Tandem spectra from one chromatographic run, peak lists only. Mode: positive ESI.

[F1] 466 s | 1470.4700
1414.7191(0.464)
1414.2312(0.396)
1413.7249(0.201)
1358.6901(0.247)
1358.1865(0.177)
1357.6902(0.208)
1301.1373(0.243)
1300.6331(0.181)
1051.4769(0.250)
939.4075(0.240)
938.3974(0.411)
704.2908(0.163)
512.2119(0.175)
427.1977(0.400)
357.1521(0.239)
280.1282(1.000)
133.0610(0.168)
120.0835(0.175)

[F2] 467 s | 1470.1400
1414.7244(0.357)
1414.2180(0.354)
1413.7524(0.180)
1358.1549(0.135)
1357.6902(0.226)
1357.1765(0.196)
1301.6436(0.214)
1301.1317(0.135)
1300.6381(0.149)
1150.5511(0.134)
1052.4827(0.183)
1051.4935(0.142)
938.4143(0.326)
791.3257(0.171)
427.1944(0.299)
280.1290(1.000)
133.0623(0.171)
120.0807(0.185)

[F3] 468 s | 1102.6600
1081.2231(0.133)
1066.0225(0.158)
1019.5256(0.161)
938.4019(0.258)
937.8160(0.138)
937.4711(0.176)
473.1980(0.209)
455.1885(0.306)
427.1949(0.256)
359.1550(0.175)
335.2575(0.136)
295.1461(0.152)
281.1305(0.188)
280.1288(1.000)
272.1243(0.212)
254.1159(0.453)
133.0618(0.485)
120.0821(0.468)

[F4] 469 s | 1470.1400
1414.7236(0.280)
1414.2537(0.219)
1414.2028(0.270)
1413.7136(0.213)
1358.1772(0.231)
1357.6782(0.260)
1301.6383(0.164)
1301.1394(0.231)
1300.6422(0.198)
1244.5962(0.172)
1051.4900(0.172)
939.4021(0.232)
938.3977(0.221)
659.2831(0.164)
427.1989(0.210)
281.1336(0.207)
280.1291(1.000)
120.0804(0.194)

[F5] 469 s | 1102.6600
1081.5757(0.241)
1065.0314(0.256)
1057.5302(0.133)
1051.4913(0.148)
938.4053(0.301)
659.2812(0.205)
473.1961(0.170)
455.1890(0.504)
427.1967(0.354)
365.1501(0.149)
359.1572(0.242)
341.1455(0.230)
281.1323(0.134)
280.1298(1.000)
272.1233(0.290)
254.1133(0.546)
133.0614(0.597)
120.0805(0.573)

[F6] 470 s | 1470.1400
1415.2220(0.130)
1414.7327(0.271)
1414.2220(0.390)
1413.7186(0.177)
1358.1753(0.170)
1357.6915(0.237)
1357.1901(0.196)
1301.6472(0.214)
1301.1256(0.188)
1244.5985(0.142)
939.4069(0.165)
938.3922(0.326)
791.3383(0.144)
428.2028(0.135)
427.1971(0.252)
280.1306(1.000)
133.0618(0.183)
120.0809(0.225)

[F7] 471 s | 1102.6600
939.3988(0.185)
938.3958(0.292)
905.8067(0.192)
659.2835(0.322)
512.2159(0.233)
473.1986(0.295)
455.1948(0.410)
427.1977(0.271)
359.1500(0.178)
335.2589(0.205)
281.1325(0.389)
280.1299(1.000)
272.1243(0.236)
263.1047(0.200)
254.1152(0.414)
136.0762(0.213)
133.0612(0.596)
120.0803(0.416)

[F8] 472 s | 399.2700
300.1655(0.102)
299.1620(0.598)
243.0992(0.047)
225.0899(0.035)
200.0767(0.085)
199.0738(1.000)
143.0114(0.110)
125.0006(0.031)
102.1005(0.030)
101.0970(0.249)
98.9845(0.040)
83.0864(0.159)
57.0697(0.053)

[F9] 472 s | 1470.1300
1415.7208(0.188)
1414.7562(0.223)
1413.7091(0.188)
1322.6824(0.236)
1302.6337(0.168)
1302.1373(0.170)
1301.6439(0.230)
1167.5909(0.187)
1090.5433(0.194)
990.5219(0.178)
939.4147(0.225)
938.3937(0.283)
691.4218(0.189)
590.2606(0.181)
427.1946(0.274)
386.7485(0.236)
280.1344(1.000)
120.0807(0.169)

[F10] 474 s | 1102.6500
1102.6475(0.736)
962.5196(0.542)
937.1270(0.519)
755.3869(0.569)
747.4550(0.580)
609.4525(1.000)
493.3955(0.558)
492.3712(0.547)
455.1950(0.492)
359.1386(0.774)
342.1338(0.564)
341.1443(0.684)
339.2887(0.508)
335.2561(0.585)
280.1274(0.575)
261.1457(0.486)
184.0697(0.486)
120.0907(0.826)

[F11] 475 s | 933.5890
773.5054(0.089)
772.5071(0.290)
771.5051(0.550)
754.4968(0.041)
753.4970(0.067)
736.4844(0.025)
735.4912(0.027)
717.4770(0.022)
621.4570(0.021)
611.4563(0.117)
610.4559(0.401)
609.4510(1.000)
592.4447(0.029)
591.4407(0.055)

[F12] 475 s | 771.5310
754.4891(0.041)
753.4946(0.053)
735.4832(0.031)
717.4774(0.025)
699.4609(0.024)
611.4634(0.107)
610.4539(0.476)
609.4500(1.000)
608.4401(0.023)
592.4479(0.037)
591.4401(0.070)
517.4118(0.033)
335.2594(0.023)
184.0743(0.052)

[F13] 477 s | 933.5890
773.5117(0.071)
772.5053(0.298)
771.5023(0.566)
754.4977(0.035)
753.4923(0.067)
736.4793(0.022)
735.4812(0.040)
717.4736(0.038)
621.4565(0.021)
611.4584(0.109)
610.4540(0.451)
609.4514(1.000)
607.4362(0.020)
592.4425(0.025)
591.4394(0.052)
335.2562(0.021)

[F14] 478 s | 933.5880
773.5089(0.080)
772.5033(0.275)
771.5035(0.601)
770.4977(0.025)
753.4932(0.074)
736.4836(0.024)
735.4850(0.057)
717.4636(0.021)
621.4385(0.030)
611.4586(0.108)
610.4539(0.471)
609.4510(1.000)
592.4404(0.024)
591.4420(0.072)

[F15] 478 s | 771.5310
756.5454(0.020)
754.5063(0.025)
753.4956(0.063)
735.4813(0.036)
717.4682(0.028)
611.4605(0.119)
610.4548(0.455)
609.4507(1.000)
608.4387(0.028)
591.4382(0.061)
517.4041(0.038)
335.2610(0.029)
184.0739(0.103)

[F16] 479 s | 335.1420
261.2230(0.200)
254.8777(0.238)
252.8812(1.000)
243.2113(0.154)
236.8688(0.148)
234.8687(0.209)
161.1306(0.104)
135.1183(0.148)
123.1175(0.123)
121.1019(0.312)
109.1018(0.265)
107.0854(0.188)
95.0862(0.390)
93.0722(0.155)
91.0552(0.126)
83.0855(0.109)
81.0699(0.365)
67.0550(0.130)

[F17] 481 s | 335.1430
317.2410(0.169)
261.2285(0.144)
261.2172(0.204)
254.8768(0.404)
252.8798(1.000)
236.8705(0.192)
234.8690(0.228)
175.1493(0.143)
135.1167(0.231)
133.1029(0.142)
121.1030(0.233)
119.0857(0.206)
109.1024(0.312)
107.0843(0.207)
97.1007(0.185)
95.0848(0.431)
93.0709(0.347)
81.0713(0.455)

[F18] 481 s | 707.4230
520.2789(0.462)
519.2938(1.000)
184.0707(0.906)

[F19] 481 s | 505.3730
489.3554(0.292)
487.3441(0.554)
413.2081(0.160)
333.2442(0.304)
261.2198(0.605)
259.2049(0.488)
229.1417(0.587)
227.1277(1.000)
195.0046(0.699)
171.1031(0.975)
161.1315(0.165)
155.1074(0.198)
149.1351(0.219)
125.0973(0.325)
121.1028(0.233)
109.1029(0.218)
93.0698(0.170)
81.0687(0.161)

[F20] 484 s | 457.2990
443.3524(0.415)
442.2997(0.115)
439.2644(0.164)
339.1782(0.171)
337.2690(0.273)
329.2283(0.114)
229.1519(0.234)
229.1407(0.414)
211.1325(1.000)
193.1263(0.105)
184.0693(0.166)
166.0910(0.143)
141.0902(0.131)
139.0384(0.463)
129.0565(0.766)
111.0461(0.216)
109.1040(0.110)
83.0848(0.330)

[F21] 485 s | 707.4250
519.2979(0.549)
429.1734(1.000)
184.0722(0.412)

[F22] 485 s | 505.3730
489.3724(0.077)
488.3480(0.095)
487.3392(0.154)
487.2446(0.096)
424.1495(0.066)
313.2751(0.062)
311.2605(0.085)
262.2270(0.073)
261.2213(0.352)
243.2109(0.093)
227.1281(0.513)
195.0042(0.390)
176.9950(0.129)
171.1037(0.351)
135.1174(0.089)
125.0960(0.099)
105.0707(1.000)
97.1011(0.057)

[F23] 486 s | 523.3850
506.3564(0.148)
505.3543(0.618)
487.3471(0.118)
336.2610(0.127)
335.2575(0.708)
317.2491(0.084)
279.2322(0.067)
262.2235(0.128)
261.2216(0.513)
246.1429(0.144)
245.1390(1.000)
243.2128(0.074)
228.1332(0.097)
227.1286(0.560)
171.1027(0.377)
125.0966(0.089)
123.1173(0.066)
109.1022(0.059)

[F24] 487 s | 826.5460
812.5447(0.229)
811.5264(0.082)
810.5280(0.164)
809.5164(0.111)
808.5085(0.238)
794.5256(0.032)
792.5154(0.062)
791.5051(0.086)
790.5061(0.126)
775.5092(0.042)
774.5009(0.083)
484.3703(0.031)
483.3685(0.041)
313.2734(0.073)
245.1401(0.074)
227.1288(0.091)
185.0789(0.059)
184.0742(1.000)

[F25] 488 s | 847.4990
830.5527(0.278)
829.5345(0.285)
828.5389(0.400)
184.0751(1.000)

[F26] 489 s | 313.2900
273.1842(0.446)
257.2488(0.881)
239.2390(0.607)
234.9089(1.000)
221.2337(0.277)
149.0266(0.286)
137.1345(0.257)
136.9315(0.722)
109.1020(0.750)
97.0999(0.340)
95.0875(0.583)
91.0563(0.258)
89.0617(0.232)
85.1021(0.647)
83.0867(0.574)
81.0705(0.413)
71.0861(1.000)
57.0692(0.281)

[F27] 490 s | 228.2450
189.9384(0.156)
116.1081(0.355)
109.1010(0.134)
102.0919(0.660)
88.0761(1.000)
74.0624(0.124)

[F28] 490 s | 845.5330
830.5415(0.148)
829.5358(0.220)
828.5349(0.369)
827.5196(0.192)
826.5143(0.216)
812.5339(0.082)
185.0776(0.073)
184.0744(1.000)

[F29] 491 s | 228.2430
212.2402(0.168)
189.9370(1.000)
175.1140(0.151)
172.0658(0.152)
168.0558(0.164)
148.9117(0.382)
145.8344(0.211)
145.1030(0.157)
133.1768(0.299)
119.0880(0.187)
116.1083(0.475)
109.0985(0.190)
102.0927(0.548)
97.1029(0.179)
95.0872(0.327)
88.0763(0.720)
83.0858(0.235)
61.8977(0.188)

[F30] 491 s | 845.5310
830.5491(0.059)
829.5498(0.090)
828.5321(0.349)
827.5111(0.159)
826.5247(0.103)
812.5386(0.101)
811.5318(0.061)
794.5349(0.073)
184.0733(1.000)

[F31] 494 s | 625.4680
610.4559(0.238)
609.4493(1.000)
608.4396(0.269)
607.4359(0.518)
555.4005(0.140)
515.3832(0.068)
483.3632(0.066)
351.2497(0.071)
349.2390(0.259)
347.2214(0.207)
336.2640(0.100)
335.2568(0.443)
333.2402(0.071)
276.2025(0.085)
275.2012(0.327)
273.1846(0.230)
255.1761(0.070)
145.1014(0.074)

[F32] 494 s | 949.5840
949.5891(0.089)
627.4544(0.086)
626.4500(0.394)
625.4469(0.811)
609.4486(0.136)
608.4390(0.542)
607.4360(1.000)
349.2411(0.092)
348.2233(0.085)
347.2213(0.413)
336.2623(0.083)
335.2565(0.284)
333.2412(0.041)
275.1961(0.033)
274.1895(0.051)
273.1848(0.326)
227.1285(0.038)
145.1013(0.031)

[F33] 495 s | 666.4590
185.0770(0.058)
184.0743(1.000)

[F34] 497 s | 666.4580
185.0771(0.067)
184.0739(1.000)

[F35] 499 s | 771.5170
756.5573(0.312)
754.5060(0.177)
753.4837(0.323)
735.4749(0.217)
631.4970(0.207)
612.4731(0.319)
611.4691(0.969)
610.4588(0.436)
609.4535(1.000)
594.4603(0.498)
593.4580(0.808)
335.2569(0.278)
184.0737(0.829)
173.0442(0.174)

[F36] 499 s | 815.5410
796.5343(0.288)
779.5491(0.418)
778.5255(1.000)
639.4201(0.250)
637.4636(0.112)
579.0702(0.128)
491.3643(0.137)
259.2124(0.143)
185.0756(0.117)
184.0729(0.894)

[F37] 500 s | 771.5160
756.5552(0.172)
754.5038(0.170)
736.4818(0.145)
735.4697(0.231)
734.4759(0.132)
632.4901(0.095)
612.4631(0.250)
611.4617(0.520)
610.4561(0.231)
609.4490(0.773)
608.4468(0.113)
608.4128(0.091)
595.4637(0.224)
594.4568(0.783)
593.4500(1.000)
335.2550(0.209)
313.2719(0.143)
184.0739(0.574)

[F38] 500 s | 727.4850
629.4002(0.180)
184.0746(1.000)

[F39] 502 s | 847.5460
184.0819(0.325)
184.0711(1.000)

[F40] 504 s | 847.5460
184.0747(1.000)

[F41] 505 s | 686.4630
185.0777(0.055)
184.0744(1.000)

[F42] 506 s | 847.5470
184.0738(1.000)

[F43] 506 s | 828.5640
814.5604(0.064)
813.5490(0.021)
812.5362(0.081)
811.5267(0.163)
810.5275(0.303)
796.5507(0.032)
794.5209(0.024)
793.5198(0.079)
792.5163(0.199)
777.5281(0.073)
776.5226(0.147)
714.4738(0.051)
674.4395(0.031)
185.0777(0.048)
184.0745(1.000)

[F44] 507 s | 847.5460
184.0729(1.000)

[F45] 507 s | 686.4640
185.0769(0.065)
184.0742(1.000)

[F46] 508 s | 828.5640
814.5565(0.090)
813.5443(0.021)
812.5383(0.080)
811.5288(0.148)
810.5288(0.315)
796.5450(0.035)
794.5269(0.029)
793.5217(0.082)
792.5158(0.160)
778.5361(0.028)
777.5223(0.074)
776.5171(0.130)
774.5083(0.023)
714.4662(0.023)
674.4382(0.047)
185.0773(0.050)
184.0741(1.000)

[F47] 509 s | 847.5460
184.0738(1.000)

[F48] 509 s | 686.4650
185.0782(0.055)
184.0744(1.000)

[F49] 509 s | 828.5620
814.5590(0.107)
813.5403(0.039)
812.5399(0.083)
811.5341(0.205)
810.5291(0.388)
796.5437(0.055)
794.5277(0.051)
793.5187(0.097)
792.5176(0.197)
778.5299(0.023)
777.5189(0.076)
776.5203(0.135)
774.4986(0.023)
674.4374(0.042)
185.0790(0.058)
184.0739(1.000)

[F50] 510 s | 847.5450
184.0744(1.000)

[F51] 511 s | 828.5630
814.5581(0.076)
812.5452(0.078)
812.5146(0.046)
811.5270(0.217)
810.5246(0.449)
796.5422(0.026)
794.5211(0.044)
793.5205(0.056)
792.5158(0.157)
778.5354(0.024)
777.5198(0.026)
776.5161(0.107)
712.4687(0.022)
674.4411(0.064)
507.4081(0.025)
185.0778(0.043)
184.0745(1.000)

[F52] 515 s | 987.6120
609.4493(0.887)
371.1655(1.000)
335.2661(0.813)

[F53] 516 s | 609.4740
592.4371(0.241)
591.4393(0.556)
553.4178(0.073)
535.4216(0.107)
518.4060(0.119)
517.3981(0.217)
447.3185(0.068)
415.0377(0.094)
357.0695(0.162)
356.0709(0.369)
355.0700(1.000)
335.2628(0.104)
281.0518(0.150)
275.2036(0.086)
257.1905(0.062)
221.0876(0.230)
213.1655(0.061)
81.0727(0.068)

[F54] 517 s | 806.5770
792.5167(0.289)
790.5404(0.069)
789.5789(0.039)
789.5381(0.098)
788.5469(0.256)
788.5182(0.103)
787.5343(0.085)
771.5302(0.079)
770.5289(0.100)
691.4741(0.046)
690.4694(0.136)
651.4407(0.042)
650.4417(0.064)
627.4680(0.035)
609.4496(0.035)
335.2584(0.057)
185.0780(0.071)
184.0741(1.000)

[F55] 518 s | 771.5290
753.4860(0.043)
736.4839(0.024)
735.4779(0.025)
612.4664(0.031)
611.4568(0.123)
610.4537(0.451)
609.4515(1.000)
608.4398(0.023)
595.4709(0.032)
592.4423(0.023)
591.4398(0.068)
517.4041(0.028)
184.0747(0.032)

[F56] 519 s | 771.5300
754.4966(0.022)
753.4922(0.039)
735.4822(0.028)
611.4563(0.116)
610.4545(0.451)
609.4512(1.000)
607.4312(0.020)
592.4449(0.027)
591.4415(0.065)
517.4035(0.030)

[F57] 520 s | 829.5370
813.5428(0.103)
812.5526(0.107)
811.5268(0.125)
535.2887(0.159)
184.0734(1.000)

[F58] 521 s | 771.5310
754.4929(0.021)
753.4923(0.036)
611.4593(0.105)
610.4542(0.450)
609.5225(0.021)
609.4514(1.000)
592.4440(0.028)
591.4398(0.062)
517.4023(0.032)

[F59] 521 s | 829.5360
814.5531(0.077)
813.5455(0.161)
812.5371(0.328)
811.5142(0.119)
794.5309(0.104)
535.2919(0.113)
184.0740(1.000)

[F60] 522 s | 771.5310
754.4999(0.025)
753.4904(0.042)
735.4819(0.028)
611.4590(0.121)
610.4545(0.458)
609.4511(1.000)
608.4412(0.024)
592.4426(0.026)
591.4398(0.057)
517.4039(0.031)

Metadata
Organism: Camellia sinensis
Study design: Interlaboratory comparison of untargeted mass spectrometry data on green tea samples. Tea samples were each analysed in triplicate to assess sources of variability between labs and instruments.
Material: green tea
Data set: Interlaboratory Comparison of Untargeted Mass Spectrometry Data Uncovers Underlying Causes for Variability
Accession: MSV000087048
